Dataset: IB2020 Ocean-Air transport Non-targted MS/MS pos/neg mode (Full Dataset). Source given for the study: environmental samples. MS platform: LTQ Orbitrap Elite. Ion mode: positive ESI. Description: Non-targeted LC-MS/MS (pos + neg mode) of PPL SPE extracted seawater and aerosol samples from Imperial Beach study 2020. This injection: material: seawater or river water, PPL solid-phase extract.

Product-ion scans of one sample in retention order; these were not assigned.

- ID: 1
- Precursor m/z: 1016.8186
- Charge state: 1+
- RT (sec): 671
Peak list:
(64.9204 309) | (157.0875 364) | (189.1647 366) | (196.9097 356) | (224.9658 333)
(227.1991 566) | (228.2030 999) | (243.9737 418) | (295.0107 362) | (311.2928 584)
(312.2951 904) | (321.9486 418) | (406.7298 384) | (446.0903 349) | (664.7914 326)

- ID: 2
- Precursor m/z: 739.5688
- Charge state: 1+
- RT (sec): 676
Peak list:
(483.3269 9) | (539.3829 5) | (739.5651 999)

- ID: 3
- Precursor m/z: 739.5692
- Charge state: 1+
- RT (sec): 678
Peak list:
(483.3236 5) | (739.5652 999)

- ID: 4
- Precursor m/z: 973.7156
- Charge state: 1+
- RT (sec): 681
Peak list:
(488.2267 5) | (973.7103 999)

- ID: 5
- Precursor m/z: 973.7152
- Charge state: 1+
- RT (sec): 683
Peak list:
(82.9781 14) | (113.8416 12) | (120.9255 13) | (273.9918 14) | (275.0529 13)
(291.7296 14) | (499.1143 13) | (545.5081 14) | (571.1772 14) | (583.5779 13)
(821.4727 13) | (837.3777 13) | (939.1936 12) | (973.7092 999)

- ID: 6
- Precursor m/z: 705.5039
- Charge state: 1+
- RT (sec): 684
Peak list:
(144.1020 26) | (146.0507 30) | (147.9003 21) | (248.1442 27) | (323.0854 205)
(329.0217 22) | (381.2988 21) | (441.4594 21) | (443.3320 388) | (448.3050 33)
(456.3680 43) | (466.3138 35) | (469.8447 20) | (474.3766 49) | (520.8045 21)
(523.2977 999)

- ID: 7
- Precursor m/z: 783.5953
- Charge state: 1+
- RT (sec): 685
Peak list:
(176.9293 5) | (416.6790 5) | (448.0251 6) | (474.7353 5) | (527.3519 11)
(575.4048 8) | (578.6041 5) | (583.4089 11) | (783.5905 999)

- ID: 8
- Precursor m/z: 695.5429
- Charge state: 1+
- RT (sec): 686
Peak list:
(309.2800 6) | (311.2951 6) | (695.5399 999)

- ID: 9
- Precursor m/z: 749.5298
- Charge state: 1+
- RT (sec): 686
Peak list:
(64.0765 44) | (190.9434 47) | (303.8268 48) | (367.1107 541) | (462.5397 48)
(471.5780 51) | (487.3569 943) | (512.1793 53) | (567.3236 999) | (576.6885 62)
(712.5436 49)

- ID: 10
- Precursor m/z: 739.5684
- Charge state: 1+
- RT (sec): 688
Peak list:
(483.3248 6) | (739.5653 999)

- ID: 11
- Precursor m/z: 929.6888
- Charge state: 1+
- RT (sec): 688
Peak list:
(56.9500 5) | (116.8545 5) | (137.9063 6) | (238.8575 6) | (304.8757 6)
(314.0168 7) | (354.9066 6) | (437.6924 7) | (544.3462 6) | (629.6334 5)
(702.2828 6) | (831.5749 6) | (900.5980 6) | (901.4567 6) | (929.6860 999)

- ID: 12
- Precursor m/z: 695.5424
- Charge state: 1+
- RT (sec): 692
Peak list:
(695.5396 999) | (695.6420 32) | (695.6899 35)

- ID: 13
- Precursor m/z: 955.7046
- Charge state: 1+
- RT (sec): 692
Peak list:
(57.8907 18) | (76.9647 20) | (91.9030 18) | (124.0426 18) | (181.2288 20)
(226.7745 19) | (327.3668 19) | (483.1790 23) | (488.1342 18) | (498.3916 22)
(503.2618 19) | (609.5446 20) | (666.8333 20) | (710.9089 19) | (711.7972 28)
(955.6998 999)

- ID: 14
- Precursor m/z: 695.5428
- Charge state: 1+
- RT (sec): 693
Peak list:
(695.5400 999) | (695.6436 29) | (695.6902 32)

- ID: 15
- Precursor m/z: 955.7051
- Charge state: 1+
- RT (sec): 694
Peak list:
(62.0633 8) | (123.0258 7) | (129.0000 7) | (275.0117 9) | (303.2312 14)
(311.2917 22) | (398.8430 7) | (410.2410 8) | (483.9116 7) | (545.1312 10)
(577.9888 8) | (610.1814 8) | (658.4989 14) | (754.4141 12) | (794.5286 9)
(955.7007 999)

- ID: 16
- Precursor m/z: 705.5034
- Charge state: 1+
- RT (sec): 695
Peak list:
(323.0848 226) | (381.2954 21) | (443.3322 424) | (523.2979 999) | (705.4943 291)

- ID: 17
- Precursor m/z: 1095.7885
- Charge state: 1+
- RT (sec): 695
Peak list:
(60.9000 17) | (111.9995 18) | (149.1883 17) | (168.9591 19) | (171.9458 21)
(180.0905 18) | (208.8965 18) | (303.1043 21) | (380.7558 18) | (385.9959 18)
(428.0083 17) | (453.1192 17) | (475.3804 19) | (587.2565 18) | (593.7844 19)
(631.1093 17) | (1038.1873 20) | (1095.7839 999)

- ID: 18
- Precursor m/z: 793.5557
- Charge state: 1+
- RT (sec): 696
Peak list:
(227.1996 53) | (323.0846 24) | (367.1119 46) | (411.1369 524) | (412.1408 101)
(469.3469 80) | (470.3492 27) | (505.2888 21) | (531.3840 999) | (532.3878 386)
(593.3384 84) | (594.3421 34) | (611.3498 711) | (612.3532 291) | (793.5500 452)

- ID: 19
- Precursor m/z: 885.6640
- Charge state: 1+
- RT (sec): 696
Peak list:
(632.3202 5) | (658.3340 6) | (685.4766 5) | (885.6589 999)

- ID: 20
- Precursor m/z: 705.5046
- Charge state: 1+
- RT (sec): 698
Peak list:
(323.0850 248) | (381.2921 23) | (443.3319 382) | (523.2979 999) | (705.4977 314)

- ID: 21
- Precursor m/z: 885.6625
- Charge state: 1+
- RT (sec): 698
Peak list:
(885.6597 999) | (885.8051 40) | (885.8753 38)

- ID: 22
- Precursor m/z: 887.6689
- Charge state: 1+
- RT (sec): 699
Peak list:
(885.6595 569) | (887.6657 999)

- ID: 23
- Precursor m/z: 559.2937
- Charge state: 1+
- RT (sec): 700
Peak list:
(559.2923 999)

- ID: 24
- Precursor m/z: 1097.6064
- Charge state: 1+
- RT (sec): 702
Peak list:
(197.8353 823) | (236.8260 957) | (333.3519 894) | (410.4652 999) | (486.9502 903)
(515.5941 894) | (589.6763 850) | (727.4930 936) | (756.8474 915) | (758.1706 979)
(873.1215 971)

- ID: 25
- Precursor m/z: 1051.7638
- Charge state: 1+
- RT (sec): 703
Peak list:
(214.0340 5) | (605.5276 5) | (769.4998 7) | (795.5364 5) | (1051.7568 999)

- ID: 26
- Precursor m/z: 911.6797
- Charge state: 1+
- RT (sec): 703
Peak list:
(56.0405 15) | (62.9048 14) | (64.8953 15) | (74.0332 14) | (116.8803 14)
(146.8252 15) | (175.8543 16) | (194.8979 14) | (248.0203 15) | (265.9867 16)
(372.9680 13) | (398.3991 14) | (500.1874 14) | (515.2035 16) | (526.0951 15)
(797.1181 14) | (877.6299 17) | (911.6740 999)

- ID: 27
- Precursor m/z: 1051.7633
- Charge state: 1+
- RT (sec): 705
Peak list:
(150.0316 12) | (227.1105 12) | (230.1611 14) | (259.9785 11) | (283.2627 63)
(307.2607 19) | (336.0882 12) | (373.8503 13) | (457.1949 13) | (529.7231 12)
(691.3597 13) | (837.6983 12) | (839.6041 12) | (843.1606 12) | (1010.5288 18)
(1022.8090 14) | (1050.1818 19) | (1051.7566 999)

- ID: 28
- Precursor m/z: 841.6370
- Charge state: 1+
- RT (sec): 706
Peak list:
(841.6327 999) | (841.7682 29) | (841.8319 32)

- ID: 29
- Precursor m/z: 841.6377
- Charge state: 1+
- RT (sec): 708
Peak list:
(841.6334 999) | (841.7692 38) | (841.8337 35)

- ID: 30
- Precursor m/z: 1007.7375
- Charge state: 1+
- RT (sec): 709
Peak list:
(1007.7314 999) | (1007.9097 36) | (1007.9914 40)

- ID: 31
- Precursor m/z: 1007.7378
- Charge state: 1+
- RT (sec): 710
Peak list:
(1007.7316 999) | (1007.9137 31) | (1007.9917 34)

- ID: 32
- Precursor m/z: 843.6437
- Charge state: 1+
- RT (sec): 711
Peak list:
(841.6332 999) | (841.7677 37) | (841.8331 38) | (843.6396 850)

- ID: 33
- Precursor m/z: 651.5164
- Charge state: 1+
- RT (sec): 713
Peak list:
(395.2753 26) | (396.2778 6) | (423.3062 18) | (451.3374 26) | (452.3401 7)
(651.5139 999)

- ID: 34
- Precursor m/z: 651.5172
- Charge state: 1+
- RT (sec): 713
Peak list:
(395.2749 20) | (423.3062 12) | (451.3378 17) | (452.3398 5) | (651.5139 999)

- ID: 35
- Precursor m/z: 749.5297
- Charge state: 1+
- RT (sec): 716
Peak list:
(104.1063 27) | (227.1999 26) | (323.0836 27) | (367.1111 669) | (368.1145 116)
(425.3220 61) | (487.3583 930) | (488.3617 355) | (549.3128 67) | (550.3159 23)
(567.3241 999) | (568.3273 406) | (749.5245 390)

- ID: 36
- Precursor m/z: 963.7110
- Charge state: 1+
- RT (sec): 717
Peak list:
(963.7065 999) | (963.8779 31) | (963.9503 35)

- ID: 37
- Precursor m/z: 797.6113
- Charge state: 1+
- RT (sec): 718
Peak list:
(797.6072 999) | (797.7318 42) | (797.7917 36)

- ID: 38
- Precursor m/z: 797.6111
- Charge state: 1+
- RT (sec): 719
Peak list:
(797.6075 999)

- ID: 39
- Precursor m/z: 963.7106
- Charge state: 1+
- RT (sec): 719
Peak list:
(963.7061 999) | (963.8726 39) | (963.9502 42)

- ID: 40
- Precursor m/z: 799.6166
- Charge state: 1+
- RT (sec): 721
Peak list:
(797.6073 907) | (799.6134 999)

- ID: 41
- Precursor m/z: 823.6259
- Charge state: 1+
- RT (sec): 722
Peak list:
(143.8136 17) | (148.9688 18) | (152.0250 19) | (173.0940 20) | (173.9866 20)
(242.2463 18) | (245.7712 22) | (246.8897 18) | (258.8894 19) | (274.8208 22)
(345.0328 21) | (386.0562 22) | (406.9227 20) | (495.4692 21) | (523.2996 19)
(541.2201 21) | (573.8264 18) | (823.6214 999)

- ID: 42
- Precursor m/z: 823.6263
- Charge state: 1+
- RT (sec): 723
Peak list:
(57.0114 10) | (162.1887 11) | (262.8988 11) | (597.3939 10) | (713.8973 11)
(738.6376 11) | (801.2719 11) | (806.7494 10) | (823.6226 999)

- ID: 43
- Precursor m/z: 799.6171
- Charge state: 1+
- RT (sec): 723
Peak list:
(797.6068 677) | (799.6133 999)

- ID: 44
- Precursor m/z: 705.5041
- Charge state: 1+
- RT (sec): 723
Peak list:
(323.0848 271) | (381.2967 26) | (443.3319 456) | (523.2977 999) | (705.4961 242)

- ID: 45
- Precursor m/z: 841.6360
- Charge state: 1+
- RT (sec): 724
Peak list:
(218.7824 6) | (227.1998 22) | (228.2032 6) | (283.2617 12) | (305.2459 6)
(555.2148 12) | (556.2165 12) | (557.3646 6) | (585.3943 21) | (586.3911 8)
(613.4200 11) | (614.4325 8) | (640.4346 7) | (641.4489 12) | (783.4152 9)
(784.4288 15) | (841.6328 999)

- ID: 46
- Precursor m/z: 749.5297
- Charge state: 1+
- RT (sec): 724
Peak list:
(104.1061 36) | (323.0836 37) | (367.1109 628) | (368.1141 42) | (425.3224 66)
(469.3489 21) | (487.3580 943) | (488.3609 116) | (549.3129 67) | (567.3236 999)
(568.3276 137) | (749.5244 551)

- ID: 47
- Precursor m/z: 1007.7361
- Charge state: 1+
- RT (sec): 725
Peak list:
(145.9747 9) | (151.8855 10) | (197.8366 10) | (283.2618 19) | (374.3526 10)
(375.1516 8) | (422.4784 11) | (448.4452 10) | (529.5967 10) | (560.8959 10)
(631.7793 12) | (674.7941 10) | (936.0242 10) | (1004.3599 10) | (1007.7317 999)

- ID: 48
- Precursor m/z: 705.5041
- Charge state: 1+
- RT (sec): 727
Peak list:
(323.0851 283) | (324.0894 32) | (443.3320 453) | (444.3369 77) | (474.3750 24)
(505.2901 22) | (523.2981 999) | (524.3011 184) | (705.4965 286)

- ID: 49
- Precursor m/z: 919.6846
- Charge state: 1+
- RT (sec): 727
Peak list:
(890.5861 5) | (919.6805 999)

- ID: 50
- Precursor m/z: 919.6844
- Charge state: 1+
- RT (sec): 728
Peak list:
(919.6800 999) | (919.8389 29) | (919.9077 31)

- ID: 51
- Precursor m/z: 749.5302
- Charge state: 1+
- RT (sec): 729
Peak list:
(227.1989 94) | (228.2027 27) | (311.2932 65) | (312.2946 26) | (323.0834 27)
(367.1111 573) | (425.3219 57) | (469.3476 22) | (487.3580 984) | (549.3107 49)
(567.3239 999) | (749.5224 573)

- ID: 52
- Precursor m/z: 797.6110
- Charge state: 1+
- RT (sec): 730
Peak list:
(104.1059 5) | (227.1988 5) | (497.3008 7) | (541.3705 19) | (542.3655 10)
(569.4002 12) | (597.4216 8) | (795.5802 10) | (797.6072 999)

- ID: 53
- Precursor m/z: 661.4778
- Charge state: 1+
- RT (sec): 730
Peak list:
(279.0589 55) | (399.3063 274) | (479.2725 999) | (480.2754 25) | (661.4761 166)

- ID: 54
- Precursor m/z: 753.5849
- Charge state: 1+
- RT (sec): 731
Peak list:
(753.5818 999) | (753.7020 30) | (753.7507 32)

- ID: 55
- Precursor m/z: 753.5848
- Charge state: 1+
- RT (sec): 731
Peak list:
(753.5817 999)

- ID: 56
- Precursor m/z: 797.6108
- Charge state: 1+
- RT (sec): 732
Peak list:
(104.1069 6) | (227.1997 12) | (497.3058 20) | (513.3377 10) | (541.3697 22)
(542.3707 10) | (543.2865 7) | (569.3994 13) | (570.3975 7) | (596.4178 6)
(597.4323 17) | (598.4324 6) | (795.5877 12) | (797.6068 999)

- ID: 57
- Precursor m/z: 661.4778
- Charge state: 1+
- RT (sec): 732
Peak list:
(279.0591 51) | (399.3061 268) | (400.3100 29) | (479.2719 999) | (480.2753 110)
(661.4747 125)

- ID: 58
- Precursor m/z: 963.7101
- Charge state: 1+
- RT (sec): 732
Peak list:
(84.0519 12) | (87.8929 12) | (127.0377 12) | (173.0603 13) | (175.8632 13)
(260.2451 13) | (264.2818 13) | (315.8965 12) | (460.1089 12) | (540.1092 13)
(608.9379 18) | (643.2414 12) | (729.7371 14) | (937.4653 14) | (963.7063 999)

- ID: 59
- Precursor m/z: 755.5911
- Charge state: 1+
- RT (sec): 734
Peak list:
(753.5819 211) | (755.5883 999)

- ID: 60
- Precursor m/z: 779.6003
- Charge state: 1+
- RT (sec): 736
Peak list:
(56.0564 14) | (62.0176 12) | (67.0222 15) | (72.9850 14) | (79.0913 13)
(87.0165 12) | (109.9931 16) | (128.9083 15) | (137.8163 14) | (157.8714 14)
(192.9375 15) | (215.2560 15) | (265.8544 15) | (302.1093 17) | (333.1113 15)
(345.2189 15) | (753.0037 16) | (779.5971 999)

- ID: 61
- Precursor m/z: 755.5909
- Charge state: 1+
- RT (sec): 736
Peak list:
(469.3122 8) | (755.5881 999)

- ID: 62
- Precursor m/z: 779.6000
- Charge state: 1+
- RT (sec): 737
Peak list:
(227.2004 8) | (411.1361 15) | (517.3665 20) | (518.3705 14) | (531.3830 11)
(532.3883 6) | (597.3325 9) | (598.3336 5) | (779.5965 999)

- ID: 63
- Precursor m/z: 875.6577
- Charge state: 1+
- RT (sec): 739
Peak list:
(400.3636 5) | (601.1970 8) | (603.2182 20) | (659.3446 6) | (712.5093 7)
(875.6542 999)

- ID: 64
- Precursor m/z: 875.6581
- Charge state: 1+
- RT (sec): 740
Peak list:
(603.2123 7) | (875.6538 999)

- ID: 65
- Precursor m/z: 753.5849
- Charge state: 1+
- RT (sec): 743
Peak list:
(227.1982 12) | (228.2015 6) | (469.3096 15) | (497.3438 23) | (525.3742 14)
(526.3717 10) | (553.4026 25) | (554.4000 8) | (753.5812 999)

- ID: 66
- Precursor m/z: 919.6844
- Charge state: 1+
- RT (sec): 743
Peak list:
(61.0704 16) | (125.9675 15) | (144.1213 15) | (151.8425 16) | (168.0052 14)
(183.2126 15) | (184.1162 15) | (184.9251 16) | (205.2467 17) | (347.1716 15)
(358.8741 17) | (375.4124 15) | (393.9764 16) | (592.5818 16) | (786.4637 15)
(874.6580 16) | (900.3223 15) | (919.6796 999)

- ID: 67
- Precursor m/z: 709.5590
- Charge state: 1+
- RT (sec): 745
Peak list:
(51.9319 16) | (60.9367 13) | (60.9979 13) | (78.0308 18) | (97.9303 17)
(99.1381 16) | (102.0990 13) | (118.8590 13) | (127.1505 16) | (137.8873 18)
(152.8428 15) | (169.1609 15) | (233.0827 15) | (377.1614 15) | (570.5168 17)
(709.5558 999)

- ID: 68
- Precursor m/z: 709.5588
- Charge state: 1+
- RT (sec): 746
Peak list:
(709.5556 999)

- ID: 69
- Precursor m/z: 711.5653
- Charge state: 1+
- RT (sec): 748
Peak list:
(710.5586 999) | (710.6657 30) | (710.7135 33) | (711.5618 986) | (711.6680 33)
(711.7176 34)

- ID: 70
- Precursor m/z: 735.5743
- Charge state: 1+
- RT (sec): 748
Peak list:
(69.9743 12) | (77.0977 8) | (102.0407 9) | (276.9205 9) | (531.0920 9)
(674.0506 10) | (709.1295 10) | (735.5704 999)

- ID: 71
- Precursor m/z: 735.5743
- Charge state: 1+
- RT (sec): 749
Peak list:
(77.8947 7) | (131.0205 6) | (193.8997 6) | (243.8027 8) | (295.8663 6)
(301.7856 7) | (312.1232 7) | (366.4176 8) | (374.3513 7) | (383.7520 7)
(392.4432 10) | (451.3230 7) | (476.6776 7) | (494.1964 7) | (658.9688 7)
(735.5709 999)

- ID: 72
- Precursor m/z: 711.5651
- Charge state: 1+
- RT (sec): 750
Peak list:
(710.5590 898) | (711.5623 999)

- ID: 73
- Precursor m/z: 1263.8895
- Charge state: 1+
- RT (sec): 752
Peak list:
(52.0261 105) | (56.9751 106) | (188.1121 108) | (256.1904 127) | (482.3049 113)
(504.2989 172) | (617.5490 124) | (784.8636 118) | (1069.2092 116) | (1089.8959 114)
(1263.8777 999)

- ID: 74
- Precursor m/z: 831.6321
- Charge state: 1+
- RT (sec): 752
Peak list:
(618.4881 6) | (831.6285 999)
